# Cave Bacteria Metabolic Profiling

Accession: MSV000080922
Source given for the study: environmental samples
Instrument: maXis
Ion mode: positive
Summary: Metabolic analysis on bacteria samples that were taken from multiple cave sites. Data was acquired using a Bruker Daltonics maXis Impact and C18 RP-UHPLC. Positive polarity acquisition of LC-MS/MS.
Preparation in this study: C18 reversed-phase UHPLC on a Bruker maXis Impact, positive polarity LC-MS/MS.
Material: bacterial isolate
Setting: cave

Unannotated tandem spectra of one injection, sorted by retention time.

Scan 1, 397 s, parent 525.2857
184.074 999
525.288 884
186.078 87
249.110 82
172.094 73
97.991 67
86.099 62
420.261 61
422.742 61
491.171 61
258.007 59
141.105 56
158.078 56
344.237 56
416.020 56
150.150 55
91.052 54
254.100 53
288.063 53
251.114 52
264.000 52
367.803 52
201.094 50
378.965 50
92.909 49
163.152 49
385.189 49
95.083 48
126.047 48
240.085 48
104.107 47
234.056 47
50.923 46
124.936 46
258.247 46
281.192 46

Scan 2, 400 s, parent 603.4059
603.404 999
601.262 133
254.098 114
401.211 100
511.730 83
126.041 80
344.971 77
571.091 77
183.129 76
184.072 72
402.964 72
559.282 72
300.099 71
337.203 71
601.332 71
217.116 70
386.884 70
587.130 70
172.093 68
399.739 66
133.088 65
186.119 65
267.139 64
283.948 64
476.280 64
199.196 63
422.714 63
348.120 62
567.586 62
568.297 62
573.317 62
255.148 61
311.100 61
313.142 61
540.257 61
181.008 60

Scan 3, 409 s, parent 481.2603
481.259 999
172.094 121
254.097 115
184.132 72
201.009 71
383.260 71
175.127 69
271.052 69
205.136 68
345.244 68
313.267 67
408.281 67
231.993 66
219.071 65
404.719 65
239.122 63
413.981 63
173.097 62
130.096 61
442.048 61
479.165 61
199.030 60
263.209 59
351.235 59
438.328 59
197.136 58
257.047 58
365.063 58
367.216 58
286.151 57
332.083 57
357.143 57
401.279 57
479.274 57
191.107 56
216.026 56

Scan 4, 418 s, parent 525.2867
525.286 999
184.076 182
186.110 119
110.074 115
261.140 105
211.100 99
523.711 99
239.083 93
523.279 89
242.172 88
129.038 86
522.184 84
139.129 82
414.248 82
207.781 80
382.312 80
310.169 78
437.198 78
412.252 77
109.102 76
214.022 76
243.166 76
331.212 76
178.994 74
216.104 74
173.132 73
359.245 73
214.081 71
312.176 71
311.248 70
312.094 70
329.178 70
271.078 69
333.135 69
172.097 68
197.128 68

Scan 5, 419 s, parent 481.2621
481.261 999
172.098 143
313.274 96
157.133 89
335.209 79
87.046 77
341.241 76
165.880 75
255.126 75
96.078 74
194.125 74
249.113 74
299.886 74
283.085 72
366.238 72
408.081 71
157.016 70
173.113 70
237.147 70
192.029 69
238.115 69
331.211 69
152.032 68
293.936 68
120.081 66
194.081 65
164.929 63
422.865 63
434.198 63
146.096 62
197.011 62
213.110 62
244.137 62
263.112 62
343.257 62
345.256 62

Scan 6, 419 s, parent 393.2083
393.208 999
85.028 144
159.035 137
299.187 136
211.075 134
262.123 127
351.156 124
185.050 122
220.152 120
223.049 120
307.113 119
391.189 119
216.990 114
149.018 112
123.121 110
285.085 110
281.104 109
309.077 109
248.160 105
110.069 103
240.190 103
163.051 102
215.065 102
216.124 102
283.199 102
225.043 98
291.155 98
129.870 97
196.060 97
263.019 97
289.949 95
328.168 95
107.074 93
147.099 93
164.924 93
87.040 92

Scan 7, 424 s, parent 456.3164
445.285 999
205.087 968
87.046 855
196.013 824
160.976 762
158.088 741
293.146 721
179.029 711
318.000 711
283.078 700
160.993 690
312.873 690
194.230 679
245.051 679
353.018 659
371.255 659
390.256 659
233.204 639
389.244 639
296.073 628
432.133 628
150.138 618
269.176 618
295.205 608
211.153 598
130.094 587
185.012 587
145.107 577
289.120 577
159.075 566
172.134 566
314.204 566
333.251 556
202.104 546
208.097 546
226.067 546

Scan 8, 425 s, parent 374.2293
374.229 999
327.240 94
330.235 94
180.041 92
215.091 88
224.911 87
81.071 85
141.002 85
245.011 84
288.205 83
288.995 83
371.269 83
119.087 82
159.102 82
175.907 80
180.995 79
153.999 78
296.186 78
105.070 77
183.081 75
110.061 74
357.244 73
179.018 71
187.141 71
359.211 71
133.095 70
327.179 70
123.079 69
209.878 69
220.108 69
117.001 68
193.093 68
263.199 68
107.983 66
163.129 65
203.100 65

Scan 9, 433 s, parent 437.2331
437.234 999
133.045 110
229.047 93
159.057 91
272.097 86
261.159 83
369.203 78
261.047 77
319.167 77
173.014 75
186.014 75
230.989 75
295.199 75
279.056 74
395.020 74
87.040 73
235.076 73
140.071 72
167.844 72
254.894 72
267.116 72
318.110 72
331.247 71
149.022 70
158.960 70
315.072 70
395.174 70
138.053 67
283.112 67
93.070 66
431.889 66
123.983 65
273.709 65
371.208 65
382.024 65
145.019 62

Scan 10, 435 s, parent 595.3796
595.384 999
319.165 151
315.234 147
175.031 139
319.221 115
509.255 114
301.147 107
198.072 101
311.087 101
289.019 100
526.300 100
467.204 97
281.319 89
557.155 89
149.026 87
225.222 86
290.183 86
302.162 85
105.066 82
333.189 81
417.186 80
317.203 79
426.651 79
167.044 77
264.924 76
289.151 76
525.328 74
228.128 72
327.215 72
172.101 71
174.912 71
371.168 71
259.027 70
288.165 70
359.324 70
405.795 70

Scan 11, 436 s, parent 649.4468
649.448 999
301.130 107
289.140 86
337.192 78
254.986 77
315.198 77
446.439 72
546.764 71
204.943 69
128.954 68
349.230 67
419.210 67
371.163 66
175.027 65
287.153 65
121.098 64
255.097 64
402.171 64
164.932 63
171.097 63
249.041 63
250.112 63
327.240 63
221.129 62
179.040 61
284.143 61
373.271 61
590.787 61
509.374 60
596.264 60
98.983 59
158.083 59
416.050 59
334.089 58
461.201 58
245.113 57

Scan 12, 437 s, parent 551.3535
551.354 999
319.224 145
301.141 135
517.289 117
188.156 104
202.995 103
381.239 103
407.254 103
174.216 101
185.077 101
252.163 101
278.163 101
190.992 98
433.365 96
483.216 96
349.293 95
548.178 95
548.333 95
214.142 93
229.155 93
379.112 93
109.098 90
136.091 90
398.024 90
326.219 87
385.306 87
175.035 85
194.937 85
297.135 85
337.108 85
361.169 85
487.389 85
216.156 84
277.090 84
325.168 84
469.296 84

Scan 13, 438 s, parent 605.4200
605.422 999
327.226 221
328.233 174
298.981 113
211.136 109
134.971 101
301.139 92
201.108 91
474.295 91
128.952 87
487.163 87
134.823 84
301.033 84
602.044 84
184.072 82
276.978 82
302.138 80
395.707 80
158.098 79
194.890 79
259.136 79
328.197 78
286.194 76
98.065 75
132.993 75
251.046 75
289.191 75
333.243 75
283.085 74
376.260 74
113.034 72
176.105 72
270.973 72
367.265 72
325.172 71
325.211 71

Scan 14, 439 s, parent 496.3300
496.330 999
253.145 125
435.723 121
479.248 106
367.852 97
158.972 93
155.011 90
482.177 90
140.066 86
101.058 85
186.105 82
179.977 81
198.999 80
209.093 80
359.207 80
172.100 78
172.126 78
399.199 78
217.039 77
284.877 77
301.147 76
220.937 74
251.147 74
286.947 74
123.114 73
154.960 72
164.939 72
198.120 72
239.150 72
253.253 72
87.047 70
123.041 70
184.121 70
289.127 70
313.191 70
437.222 70

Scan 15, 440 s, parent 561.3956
561.396 999
172.099 197
301.138 175
280.060 104
356.188 104
254.098 101
362.686 101
387.166 94
494.272 93
159.002 91
226.105 91
501.667 91
232.914 88
329.199 88
487.714 88
198.859 87
298.809 87
319.224 85
90.974 82
306.166 82
312.153 82
337.889 82
127.956 81
289.042 81
353.201 81
397.235 81
197.125 79
210.922 79
237.144 79
239.089 79
452.191 79
529.738 79
313.218 76
345.233 76
125.058 75
164.914 75

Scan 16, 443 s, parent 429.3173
429.319 999
311.294 146
312.295 56
355.196 46
301.143 42
351.160 42
344.222 41
261.126 40
108.060 35
224.122 33
133.103 32
135.084 32
355.154 32
370.201 32
371.183 32
173.132 31
313.134 31
321.201 31
337.747 31
192.975 30
313.095 30
340.225 30
139.012 30
140.071 30
254.104 30
286.931 30
313.298 29
313.191 29
363.216 29
371.226 28
387.193 28
158.086 28
113.982 27
159.112 27
299.197 27
384.253 27

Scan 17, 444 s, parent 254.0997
213.037 999
87.044 299
172.099 270
184.032 202
214.044 200
107.085 181
173.132 157
133.104 155
131.086 145
118.970 115
115.057 108
158.082 106
97.045 102
174.103 102
111.079 95
159.116 94
101.058 92
239.990 92
128.848 91
215.031 90
187.121 89
91.058 87
143.085 86
160.079 85
243.870 85
101.040 83
125.105 83
157.097 83
123.081 82
112.076 81
179.141 81
173.076 79
181.942 78
137.966 77
109.104 75
179.000 75

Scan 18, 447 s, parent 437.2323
437.236 999
337.185 89
220.999 79
239.119 78
201.037 75
241.140 74
257.079 73
175.033 72
209.139 72
321.205 72
371.141 71
375.200 71
134.987 70
119.046 67
267.074 67
331.113 67
352.186 67
261.715 66
323.207 66
389.304 65
134.069 64
373.212 64
90.974 63
141.931 63
144.061 63
189.004 63
141.872 62
167.073 62
353.257 62
235.024 61
190.956 60
199.025 60
130.087 59
131.004 59
324.114 59
344.285 59

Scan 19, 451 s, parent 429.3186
429.318 999
311.291 105
387.229 57
312.297 49
130.092 46
183.849 46
246.039 41
223.156 41
193.102 40
371.123 40
329.206 38
133.097 38
226.838 38
313.760 38
220.941 37
136.999 37
427.304 37
161.007 36
382.098 36
253.256 35
342.831 35
177.109 35
329.322 35
116.070 34
123.136 34
254.101 34
151.946 34
183.148 34
203.092 34
261.124 34
325.337 34
328.298 34
119.087 33
121.063 33
156.991 33
313.194 33

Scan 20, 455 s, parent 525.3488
525.348 999
117.088 61
172.096 61
254.094 56
447.294 55
221.168 53
249.107 53
343.212 50
495.692 48
231.091 46
510.090 45
297.235 44
515.302 44
108.049 43
261.155 42
371.267 42
158.969 41
203.120 41
208.036 41
218.992 39
301.136 39
173.104 38
273.180 38
468.323 38
477.244 38
345.215 37
523.215 37
112.080 37
206.151 37
313.193 37
315.198 37
342.917 37
347.308 37
433.253 36
504.306 36

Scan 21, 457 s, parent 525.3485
525.349 999
172.096 157
447.292 107
301.146 74
123.118 58
343.212 58
139.082 56
474.962 56
325.199 55
391.315 54
393.090 52
523.611 51
205.025 50
269.036 49
351.194 49
385.817 49
171.009 48
245.191 48
275.046 48
335.209 47
507.359 47
200.139 46
184.890 46
237.021 46
252.061 45
520.015 45
90.976 44
251.131 43
391.248 43
422.669 43
224.134 42
271.163 42
297.236 42
299.163 42
505.977 42
158.096 42

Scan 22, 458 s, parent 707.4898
707.491 999
563.502 372
564.502 345
565.515 105
239.237 98
564.555 85
475.005 75
177.061 73
110.098 71
159.039 71
397.235 71
240.132 69
166.077 68
109.104 66
111.117 66
288.917 65
97.105 62
118.083 61
296.217 61
642.024 61
350.271 61
346.845 60
226.952 59
151.163 58
204.084 58
316.208 57
131.071 56
141.131 56
155.108 56
360.244 56
466.977 55
516.119 55
296.888 54
401.207 54
620.389 53
123.116 52

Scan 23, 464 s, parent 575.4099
575.412 999
216.101 97
301.167 87
305.863 62
295.086 61
431.761 61
504.092 61
173.079 53
279.079 52
470.209 51
165.998 51
215.905 51
251.150 50
404.206 50
267.139 49
502.201 49
254.099 48
223.153 47
302.179 47
425.214 47
133.086 46
464.206 46
470.968 46
495.055 46
172.096 45
202.084 45
235.100 45
361.192 45
252.137 44
330.159 44
480.872 44
517.328 44
208.091 43
237.275 43
279.016 43
477.252 43

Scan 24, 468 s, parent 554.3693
554.371 999
172.097 105
309.146 87
389.241 78
301.131 73
469.335 66
327.225 61
308.150 58
89.060 55
353.840 51
291.192 51
255.066 49
505.329 49
250.106 49
178.115 48
158.081 47
290.130 47
551.319 47
117.096 46
212.087 46
286.153 46
378.814 46
546.838 46
130.090 45
136.058 45
338.335 45
399.231 45
402.008 45
205.154 44
303.854 44
220.137 43
335.233 43
472.302 43
291.236 42
309.192 42
118.968 42

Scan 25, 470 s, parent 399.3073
399.308 999
117.962 111
311.950 56
129.101 56
316.990 56
130.092 50
338.844 50
148.041 48
173.097 48
171.113 47
137.101 46
96.976 46
312.009 44
115.962 42
287.143 42
321.031 42
254.092 42
275.099 42
305.971 40
397.069 40
97.098 40
116.975 40
117.943 39
144.082 39
212.090 39
351.238 39
133.977 39
311.285 39
313.063 39
155.108 38
283.262 37
344.916 37
131.974 37
145.007 37
147.049 37
139.073 36

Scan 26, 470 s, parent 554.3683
554.370 999
234.143 54
331.211 48
301.138 45
505.335 42
447.292 40
161.069 38
256.958 36
234.921 35
164.915 35
186.109 35
275.171 34
371.008 34
87.044 33
296.960 33
471.387 33
477.274 33
413.924 32
99.080 32
205.043 32
226.132 32
315.138 32
328.067 31
177.095 31
183.113 31
315.198 31
126.134 30
153.056 30
326.209 30
184.890 30
315.234 30
351.321 30
504.262 30
169.952 29
186.128 29
390.250 29

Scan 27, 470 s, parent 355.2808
355.283 999
303.196 131
173.095 113
147.085 111
113.076 106
272.156 104
148.091 103
184.124 103
193.124 103
180.110 99
206.123 99
296.282 99
139.120 98
155.027 98
177.087 98
161.092 96
101.057 93
165.062 93
186.038 93
283.269 93
297.244 93
333.120 88
154.883 86
159.120 86
218.867 86
235.143 86
149.129 84
246.076 84
117.072 83
171.102 83
173.016 83
222.198 83
217.075 81
90.972 79
111.115 79
120.092 79

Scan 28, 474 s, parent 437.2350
437.235 999
325.154 105
101.073 95
308.997 95
315.280 87
226.949 86
110.991 81
157.083 81
172.097 81
233.072 81
259.110 80
336.149 80
134.095 78
349.234 78
186.991 77
127.967 76
173.097 76
359.181 75
115.082 73
166.847 72
319.146 72
435.285 68
206.140 67
255.050 67
134.957 66
141.094 66
250.109 66
371.257 66
394.219 66
178.790 65
217.881 65
242.974 65
245.936 65
249.044 65
310.148 65
373.183 65

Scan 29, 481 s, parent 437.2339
437.233 999
162.997 106
213.119 85
145.978 82
294.182 81
301.171 80
323.153 75
185.997 72
283.242 70
306.121 70
178.052 69
376.164 69
389.247 69
380.107 68
198.067 66
231.107 66
175.949 65
234.982 65
155.042 64
154.019 63
237.095 63
391.205 62
395.249 62
397.026 62
435.219 62
247.053 61
160.041 60
408.165 60
186.895 58
212.032 58
303.016 56
401.243 56
435.308 56
240.085 55
435.258 55
136.077 54

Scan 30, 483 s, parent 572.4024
569.307 999
570.313 566
389.254 477
371.234 474
117.090 349
505.336 316
391.256 275
506.340 262
333.291 260
341.220 257
447.291 250
200.086 245
332.214 245
313.198 212
233.194 204
354.222 201
121.063 194
449.313 189
570.845 189
184.890 181
297.193 181
435.250 181
570.377 181
257.140 178
449.098 178
563.375 178
295.182 173
390.246 166
568.103 163
98.016 158
225.094 158
319.251 158
357.398 158
265.070 153
277.163 148
288.020 148

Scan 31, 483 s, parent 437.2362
437.234 999
435.261 151
130.083 90
193.052 90
219.104 79
435.354 78
154.125 75
87.044 74
129.105 72
384.028 70
229.035 68
254.089 68
309.144 67
228.089 66
399.227 66
291.006 65
317.090 65
164.923 64
183.033 64
435.300 64
253.867 63
165.088 62
393.225 61
299.153 60
141.996 59
158.076 58
310.887 58
167.073 57
185.888 57
279.169 57
260.145 55
270.146 55
325.208 55
191.047 54
372.254 53
311.158 52

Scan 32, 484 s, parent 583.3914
583.392 999
133.086 95
558.017 77
117.094 69
371.232 45
505.347 45
447.294 40
342.855 33
278.130 32
327.220 32
329.141 31
181.088 30
561.513 30
153.093 29
216.914 29
581.334 29
184.889 29
326.920 29
461.086 29
283.179 28
301.137 28
222.109 28
184.990 27
175.134 27
183.175 27
357.041 27
148.933 26
318.904 26
433.763 26
229.135 25
234.181 25
379.216 25
389.253 25
344.292 25
443.689 25
467.206 25

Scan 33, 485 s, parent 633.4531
633.455 999
278.137 111
495.402 106
158.074 97
261.101 94
343.227 94
593.196 93
595.241 92
81.071 90
152.032 87
364.270 86
472.804 85
212.102 83
249.104 82
322.307 82
284.820 80
313.268 80
317.065 79
326.141 79
142.937 77
239.141 77
274.041 77
184.977 76
226.947 73
345.226 73
207.100 72
265.106 72
327.218 72
349.262 72
360.052 72
280.040 70
302.304 70
351.273 70
517.019 70
542.075 70
433.241 69

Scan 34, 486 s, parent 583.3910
583.393 999
447.292 58
184.888 50
567.293 31
331.209 30
193.085 28
389.248 28
117.091 28
580.347 26
371.229 24
558.032 24
177.111 23
211.095 23
293.180 22
424.187 21
162.911 21
305.308 21
341.212 20
305.251 20
273.164 19
107.965 19
175.035 19
246.997 19
132.990 18
133.089 18
251.129 17
283.186 17
293.208 17
131.078 17
212.171 17
341.179 17
224.134 17
276.118 17
240.086 17
249.148 17
330.242 17

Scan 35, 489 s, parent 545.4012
545.403 999
91.058 80
341.206 73
425.174 71
382.880 70
235.012 68
494.008 68
322.239 66
473.240 64
451.199 63
222.186 62
285.304 62
401.957 62
268.215 61
254.090 60
265.180 60
438.104 59
172.100 58
265.099 58
272.133 58
401.052 58
178.139 57
417.207 57
331.171 56
105.078 55
155.101 54
296.923 54
176.984 52
344.193 52
528.482 52
183.146 51
214.119 51
307.158 51
461.150 51
116.081 50
221.094 50

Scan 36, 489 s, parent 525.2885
525.287 999
523.336 85
522.601 68
329.827 65
302.881 58
464.199 58
157.976 58
87.046 55
366.147 54
227.000 52
116.973 51
192.928 50
268.144 50
130.078 48
441.817 48
149.100 47
184.024 47
254.901 47
344.399 47
272.930 46
211.145 46
221.150 46
303.193 46
523.184 46
126.052 45
162.060 45
172.102 45
301.140 45
254.986 44
252.880 43
254.926 43
69.036 42
286.877 42
240.927 42
186.122 41
187.008 41

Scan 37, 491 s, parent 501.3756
501.375 999
186.113 74
176.015 63
87.045 62
83.089 57
115.967 46
104.989 44
346.039 44
414.402 42
158.076 41
184.886 40
253.092 40
136.054 39
158.965 39
177.048 39
223.055 39
363.279 39
54.085 38
96.921 38
242.881 38
401.351 38
137.056 37
185.885 37
220.994 37
375.136 37
437.229 37
117.960 36
135.114 36
146.079 36
307.939 36
319.260 36
191.897 35
208.981 35
219.113 35
327.226 35
163.068 35

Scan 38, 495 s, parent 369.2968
369.295 999
109.104 100
193.168 87
231.098 84
81.035 82
102.970 82
114.093 82
136.065 79
171.113 77
187.010 77
249.189 76
194.045 75
237.144 75
113.125 73
206.163 73
130.085 71
203.880 71
135.126 70
171.032 69
198.977 69
134.102 67
165.126 67
230.114 67
283.092 65
317.104 65
209.815 64
253.032 63
190.015 62
199.218 62
221.230 62
331.254 62
170.962 61
327.233 61
189.000 59
299.194 58
137.129 57

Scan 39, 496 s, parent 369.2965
85.069 999
295.134 964
105.042 941
367.264 743
307.207 732
201.114 720
217.172 720
298.937 709
162.905 697
174.995 686
234.162 674
250.200 662
151.112 639
150.953 627
310.848 627
156.140 604
199.025 604
203.035 604
268.036 604
325.161 604
185.023 592
249.990 592
264.992 592
310.904 592
351.944 581
122.106 569
303.799 569
133.065 558
133.107 558
136.149 558
172.857 558
135.114 546
184.891 546
156.004 535
219.115 523
286.833 523

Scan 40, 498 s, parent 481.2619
481.262 999
479.289 97
479.283 95
283.269 94
141.070 68
214.194 68
343.187 65
185.134 61
325.129 59
366.314 59
132.049 58
205.014 58
156.033 57
301.133 57
169.055 54
332.272 54
225.145 53
262.961 52
137.146 49
268.815 49
363.190 49
419.211 49
423.368 49
140.000 48
241.100 48
416.744 48
172.096 48
198.069 47
246.126 47
289.022 47
313.366 46
184.888 45
173.100 44
190.010 44
319.167 44
479.440 44
